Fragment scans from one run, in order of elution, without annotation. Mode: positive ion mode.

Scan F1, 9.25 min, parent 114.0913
114.109 13
114.091 100

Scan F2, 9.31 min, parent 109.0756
109.076 100
108.673 4
108.521 33
108.079 17

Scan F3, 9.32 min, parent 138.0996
111.098 100

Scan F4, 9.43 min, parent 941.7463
941.745 100
940.133 20
939.158 18
937.636 20
855.134 32
806.540 25
636.497 28
509.414 48
437.354 25
347.281 33
347.247 20
312.953 21
293.225 21
289.243 27
276.221 21
275.223 50
235.189 20
203.171 20
149.118 18
145.124 61
131.110 26
127.118 31

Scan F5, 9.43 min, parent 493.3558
493.362 100
491.189 7
474.357 7
473.344 15
472.795 8
471.341 7
465.772 7
460.335 6
441.325 6
410.970 4
383.265 6
379.299 5
340.771 7
329.236 8
323.146 12
320.751 2
306.823 4
295.152 11
190.898 11

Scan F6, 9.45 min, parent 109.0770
109.075 100

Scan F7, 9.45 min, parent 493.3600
493.359 100
488.352 7
479.929 5
476.404 6
427.020 5
401.291 6
387.272 5
383.281 11
338.257 10
327.215 9
325.106 7
322.770 4
319.791 6
313.233 6
312.835 5
293.105 6
281.840 5
225.219 7
223.058 6
186.117 10
158.966 11
90.974 5

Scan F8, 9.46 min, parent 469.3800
469.373 100
467.355 12
467.214 13
464.269 7
424.796 14
420.780 10
408.341 15
404.982 9
352.796 5
337.015 15
299.950 11
287.179 28
233.897 13
232.890 20
228.994 14
147.105 16
104.972 15
82.947 12

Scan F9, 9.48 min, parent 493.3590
493.357 100
491.303 8
456.345 11
447.013 8
441.316 10
421.965 10
421.242 14
401.267 12
390.134 10
369.207 13
331.840 10
325.331 10
300.825 10
291.040 7
286.073 6
275.226 12
255.096 8
252.869 11
207.091 10
172.004 15
143.104 14
90.978 10

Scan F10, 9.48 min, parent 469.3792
469.377 100
452.443 7
381.098 14
379.219 10
370.045 6
320.987 14
304.100 10
289.232 9
287.175 19
249.107 14
158.965 15
142.939 16
80.947 15

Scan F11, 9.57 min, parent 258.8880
257.138 24
257.095 5
157.114 28
90.977 100

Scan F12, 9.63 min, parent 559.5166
559.515 100
557.489 8
557.442 10
494.776 14
479.975 12
466.744 10
434.030 13
408.310 10
372.967 6
371.260 9
301.066 12
254.820 10
224.105 14

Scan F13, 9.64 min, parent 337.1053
337.105 100
335.221 12
310.916 18
278.099 8
216.074 23
176.008 35
169.193 14
101.060 20
90.979 23
80.946 17

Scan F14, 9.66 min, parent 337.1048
337.102 100
335.248 10
335.207 7
335.173 10
237.119 7
207.137 14
173.061 12
167.998 14
114.092 14
82.942 10

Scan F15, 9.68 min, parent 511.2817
509.506 26
469.374 19
468.802 7
375.802 16
343.877 14
283.281 15
282.300 9
281.293 11
263.996 9
254.250 15
216.915 12
172.979 15
160.949 42
158.962 14
144.932 14
142.939 100

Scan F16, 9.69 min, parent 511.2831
511.283 40
509.495 43
509.020 26
490.797 16
469.384 21
445.298 19
376.909 5
372.973 21
299.308 13
285.182 4
282.281 13
274.810 15
271.276 19
254.240 20
208.887 14
160.950 84
158.963 14
144.940 23
143.053 8
142.939 100
130.040 18

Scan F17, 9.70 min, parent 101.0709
101.123 11
101.071 100
99.926 5

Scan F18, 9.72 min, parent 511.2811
511.285 24
509.508 21
469.368 12
413.211 9
362.827 10
352.839 16
310.310 13
296.679 3
283.275 10
282.282 16
277.716 4
271.265 14
254.251 23
216.927 9
208.887 13
160.948 18
158.963 12
144.933 9
142.936 100
82.946 7
80.948 9

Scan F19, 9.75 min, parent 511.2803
511.285 34
509.520 8
509.411 13
489.778 14
327.208 8
315.176 15
310.318 13
304.983 16
281.279 9
190.904 10
188.906 18
175.955 13
173.138 13
166.049 11
160.952 41
158.962 12
147.054 13
144.932 9
142.937 100

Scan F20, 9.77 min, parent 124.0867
124.087 100
83.065 1

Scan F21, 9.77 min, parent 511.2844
491.432 7
470.398 5
469.397 9
444.809 6
408.789 14
384.838 6
365.217 12
327.202 3
288.833 9
282.292 9
274.889 7
271.278 9
207.880 11
180.061 8
164.926 11
160.947 10
142.937 100
105.069 10
89.060 11

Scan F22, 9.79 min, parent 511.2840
511.286 39
509.497 11
493.008 10
468.987 5
379.126 10
345.085 3
345.055 5
337.809 12
310.303 12
254.245 8
216.930 9
190.907 4
184.886 15
178.898 14
160.953 10
142.940 100

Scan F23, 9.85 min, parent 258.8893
90.977 100

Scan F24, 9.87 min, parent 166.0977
125.070 71
124.088 100
108.043 45
84.047 52

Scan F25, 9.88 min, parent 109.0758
109.076 100
91.939 8

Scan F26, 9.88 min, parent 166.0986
166.100 100
149.072 5
125.087 17
125.070 16
109.073 10
83.064 21

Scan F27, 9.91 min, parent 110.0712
110.267 4
110.073 100
109.078 93
109.015 16
108.751 4
108.687 6

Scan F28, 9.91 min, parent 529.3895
526.196 53
465.214 19
399.283 74
396.926 39
363.913 34
362.928 49
361.264 43
338.789 47
319.258 40
306.827 47
248.844 19
228.171 73
226.952 100
221.180 47
192.987 11
191.903 45
190.897 92

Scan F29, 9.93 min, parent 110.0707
110.072 100
109.145 3
109.076 73
109.037 3
109.016 5

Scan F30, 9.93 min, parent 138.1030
138.100 100
137.105 64
137.019 23

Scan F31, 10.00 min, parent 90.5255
90.523 12
88.527 22
88.099 4
88.024 100
82.539 12
79.018 53

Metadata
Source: Homo sapiens
MS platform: maXis
This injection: clinical group: healthy; material: facial skin swab; extract: ethanol-water 1:1; method: C18 reverse phase, ESI positive, maXis
Dataset: Shiseido skin samples
Tags: skin, beauty products
Accession: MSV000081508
